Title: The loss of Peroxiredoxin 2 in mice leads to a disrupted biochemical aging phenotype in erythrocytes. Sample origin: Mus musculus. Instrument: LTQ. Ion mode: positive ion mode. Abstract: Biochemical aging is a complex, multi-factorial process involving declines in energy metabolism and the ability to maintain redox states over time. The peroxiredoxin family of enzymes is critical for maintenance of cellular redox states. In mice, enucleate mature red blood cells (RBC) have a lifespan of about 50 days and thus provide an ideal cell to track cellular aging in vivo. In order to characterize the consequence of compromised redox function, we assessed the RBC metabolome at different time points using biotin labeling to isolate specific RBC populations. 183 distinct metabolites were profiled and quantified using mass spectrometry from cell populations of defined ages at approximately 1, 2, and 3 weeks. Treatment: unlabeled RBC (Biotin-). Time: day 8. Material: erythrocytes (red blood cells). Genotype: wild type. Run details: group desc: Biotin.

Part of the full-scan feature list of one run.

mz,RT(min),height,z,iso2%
409.0,4.63,2.3e4,-,-
345.1,4.63,2.3e4,-,-
413.1,4.63,2.3e4,-,-
398.2,4.63,2.2e4,-,-
590.4,4.63,2.0e4,1,24
607.3,4.63,1.8e4,-,-
403.3,4.63,1.8e4,-,-
415.3,4.63,1.7e4,-,-
425.1,4.63,1.5e4,-,-
729.7,4.63,1.5e4,-,-
730.8,4.63,1.2e4,-,-
406.3,4.63,1.2e4,-,-
348.2,4.63,9.7e3,-,-
313.2,4.63,6.3e4,-,-
267.2,4.63,4.2e4,-,-
335.2,4.63,3.0e4,-,-
322.2,4.63,2.9e4,-,-
606.0,4.63,2.3e4,-,-
312.3,4.63,2.0e4,-,-
416.2,4.63,1.8e4,-,-
424.2,4.63,1.4e4,-,-
422.2,4.63,1.3e4,-,-
400.4,4.63,1.3e4,-,-
618.4,4.63,1.0e4,-,-
617.0,4.64,4.6e4,-,-
440.2,4.64,3.0e4,-,-
300.2,4.64,2.2e4,-,-
402.4,4.64,1.9e4,-,-
429.2,4.64,1.3e4,-,-
261.1,4.64,4.2e4,-,-
323.3,4.64,2.7e4,-,-
629.3,4.64,1.9e4,-,-
458.9,4.64,1.7e4,-,-
523.0,4.64,1.2e4,-,-
409.2,4.65,3.0e4,-,-
289.1,4.65,1.7e4,-,-
357.3,4.65,1.6e4,-,-
405.2,4.65,1.5e4,-,-
352.2,4.65,1.3e4,-,-
622.0,4.65,1.2e4,-,-
